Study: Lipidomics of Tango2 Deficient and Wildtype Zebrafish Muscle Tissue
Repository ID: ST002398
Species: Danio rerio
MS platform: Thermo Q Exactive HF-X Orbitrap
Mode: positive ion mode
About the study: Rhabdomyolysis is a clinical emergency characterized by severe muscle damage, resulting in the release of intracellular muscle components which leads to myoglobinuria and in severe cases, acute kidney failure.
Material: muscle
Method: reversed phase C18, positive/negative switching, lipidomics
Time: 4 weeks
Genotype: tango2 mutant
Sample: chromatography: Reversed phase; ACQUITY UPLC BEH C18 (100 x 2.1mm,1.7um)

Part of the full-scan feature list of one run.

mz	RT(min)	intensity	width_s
1636.2256	10.95	8.9e6	15
311.2369	10.95	6.3e6	8
1577.2275	10.95	5.2e6	13
1617.2303	10.95	3.6e6	5
1604.1745	10.95	3.0e6	5
293.2264	10.95	2.2e6	5
537.5358	10.97	3.1e7	9
803.6347	10.97	3.1e7	8
1587.2166	10.97	2.9e7	13
758.6072	10.97	2.7e7	10
282.2793	10.97	2.0e7	10
858.5983	10.97	1.8e7	5
1764.2910	10.97	1.2e7	5
795.6418	10.97	8.2e6	6
956.6724	10.97	7.8e6	6
663.4954	10.97	6.0e6	5
833.5895	10.97	4.7e6	39
1739.2797	10.97	3.5e6	8
284.2947	10.97	2.9e6	6
534.5248	10.99	2.3e7	6
558.5249	10.99	2.2e7	6
278.2843	10.99	7.3e6	6
1648.2275	10.99	5.8e6	19
802.5804	10.99	5.6e6	13
281.2953	10.99	4.9e6	8
576.5361	10.99	3.2e6	5
250.2528	10.99	3.1e6	8
502.3113	10.99	2.1e6	17
1553.1135	11.01	4.5e7	5
769.6231	11.01	3.5e7	6
385.2740	11.01	3.4e7	8
665.5514	11.01	2.9e7	6
392.2925	11.01	2.8e7	6
798.5418	11.01	2.7e7	8
294.3157	11.01	1.2e7	6
540.5352	11.01	1.1e7	8
1538.1287	11.01	9.7e6	14
522.5252	11.01	9.5e6	6
790.6351	11.01	7.4e6	6
740.6034	11.01	5.5e6	5
508.2831	11.01	5.4e6	6
1578.1582	11.01	4.0e6	10
561.4876	11.01	3.7e6	14
1590.1933	11.01	3.6e6	9
828.5523	11.01	3.1e6	5
354.2790	11.01	2.7e6	9
1503.4111	11.01	2.7e6	10
850.5687	11.01	2.4e6	6
1615.2231	11.01	2.2e6	9
764.5600	11.03	3.9e7	8
1521.1059	11.03	3.6e7	5
1586.2119	11.03	3.4e7	13
794.6072	11.03	2.5e7	8
821.6599	11.03	2.1e7	5
1489.1057	11.03	1.7e7	6
797.6581	11.03	1.4e7	5
688.5269	11.03	5.0e6	8
711.4916	11.03	2.5e6	5
752.5599	11.06	4.0e7	8
1518.1619	11.06	3.2e7	8
1496.1730	11.06	2.9e7	6
1575.2178	11.06	2.5e7	10
733.6241	11.06	2.2e7	8
809.6253	11.06	2.0e7	6
1526.1522	11.06	1.2e7	8
605.5141	11.06	1.2e7	6
766.5378	11.06	1.2e7	19
587.5035	11.06	9.4e6	17
771.6395	11.06	9.0e6	10
1483.1555	11.06	7.8e6	17
623.5437	11.06	7.4e6	9
1283.8204	11.06	5.4e6	6
611.5391	11.06	4.4e6	19
835.6710	11.06	4.3e6	5
1639.2454	11.06	3.8e6	10
788.5430	11.06	3.6e6	13
714.5434	11.06	3.4e6	13
389.3050	11.06	3.3e6	8
1559.1993	11.06	3.1e6	9
1646.4510	11.06	2.7e6	20
1537.1994	11.08	1.7e7	18
868.6444	11.08	1.5e7	17
1552.1769	11.08	1.4e7	5
622.5419	11.08	9.9e6	9
1544.1616	11.08	8.0e6	9
781.6152	11.08	7.0e6	13
737.5116	11.08	6.9e6	9
1543.1357	11.08	4.3e6	8
1494.1877	11.10	1.5e7	10
784.6236	11.10	6.3e6	13
706.5392	11.10	5.6e6	17
711.5568	11.10	5.2e6	5
839.5654	11.10	5.1e6	30
565.5196	11.10	5.0e6	8
666.6404	11.10	4.8e6	5
804.5922	11.10	4.7e6	12
814.5597	11.10	3.1e6	5
1601.2258	11.10	2.8e6	10
820.5856	11.12	2.9e7	8
1520.2014	11.12	2.3e7	9
829.6798	11.12	1.6e7	7
679.5667	11.12	1.3e7	8
1539.1262	11.12	6.5e6	8
1532.2030	11.12	5.7e6	5
1572.1321	11.14	2.4e7	7
1568.1638	11.14	1.2e7	10
1506.1848	11.14	1.2e7	9
1555.1516	11.14	8.6e6	7
1480.1691	11.14	8.2e6	8
264.2688	11.14	8.2e6	8
1527.1193	11.14	7.4e6	7
1547.2233	11.14	7.2e6	5
1578.1420	11.14	5.1e6	8
1280.3548	11.14	3.6e6	32
826.5958	11.14	2.8e6	12
481.1602	11.14	1.9e6	16
1588.1328	11.16	4.4e7	5
816.5530	11.16	2.6e7	8
810.6391	11.16	1.8e7	7
659.5624	11.16	1.8e7	7
1492.2116	11.16	1.0e7	5
1540.1637	11.16	1.0e7	7
742.5731	11.16	8.0e6	8
818.6059	11.16	6.4e6	8
824.6751	11.16	6.0e6	7
832.5306	11.16	6.0e6	5
1586.1102	11.16	4.8e6	5
1514.1516	11.16	4.5e6	10
1133.3150	11.16	3.2e6	16
1612.1244	11.16	3.2e6	8
709.5145	11.16	3.0e6	7
1870.5081	11.16	2.1e6	26
768.5897	11.19	2.5e7	8
1564.1323	11.19	2.3e7	7
861.6849	11.19	1.8e7	7
407.3160	11.19	1.4e7	8
914.6649	11.19	1.4e7	8
327.2896	11.19	1.3e7	21
696.6503	11.19	9.9e6	7
884.6159	11.19	7.8e6	7
1016.7119	11.19	6.7e6	8
752.6136	11.19	6.2e6	5
487.2826	11.19	6.1e6	8
673.5601	11.19	6.1e6	7
846.6398	11.19	5.6e6	8
333.2790	11.19	5.2e6	7
1562.1201	11.19	4.1e6	7
364.2614	11.19	3.2e6	12
830.5711	11.19	2.9e6	16
840.5687	11.19	2.2e6	18
660.5579	11.21	3.3e7	8
643.5305	11.21	3.1e7	8
665.5124	11.21	2.8e7	6
822.5985	11.21	2.0e7	13
617.5146	11.21	2.0e7	8
639.4971	11.21	1.9e7	6
634.5416	11.21	1.8e7	8
361.2740	11.21	1.3e7	8
359.2583	11.21	1.1e7	8
599.5033	11.21	9.9e6	8
625.5198	11.21	9.1e6	12
681.4863	11.21	8.3e6	6
1548.1207	11.21	5.9e6	6
628.5871	11.21	5.7e6	5
287.2371	11.21	5.0e6	5
1552.1430	11.21	4.4e6	5
269.2266	11.21	3.7e6	5
1502.4121	11.21	3.7e6	34
610.5765	11.21	3.6e6	5
655.4727	11.21	3.5e6	5
1577.1323	11.21	3.4e6	10
964.9154	11.21	2.3e6	17
355.0702	11.21	2.3e6	154
339.2896	11.23	3.5e7	17
790.5761	11.23	1.3e7	9
523.4726	11.23	8.9e6	10
811.6741	11.23	8.2e6	5
627.4970	11.23	7.9e6	9
387.2898	11.23	6.8e6	10
429.3732	11.23	6.3e6	8
445.3680	11.23	5.6e6	5
691.5279	11.23	3.3e6	9
613.5205	11.23	3.2e6	14
647.6449	11.23	2.0e6	13
549.4886	11.25	3.2e7	8
641.5513	11.25	2.5e7	6
834.6397	11.25	2.0e7	8
589.4810	11.25	1.6e7	6
392.2927	11.25	1.2e7	6
584.5260	11.25	8.8e6	6
240.2324	11.25	5.9e6	20
285.2428	11.25	5.9e6	5
294.3157	11.25	4.9e6	6
804.5533	11.25	4.7e6	12
892.6716	11.25	4.6e6	16
817.6797	11.25	4.5e6	6
1512.1308	11.25	4.1e6	10
554.5515	11.25	3.4e6	6
667.5678	11.25	3.1e6	9
591.5354	11.27	4.8e7	9
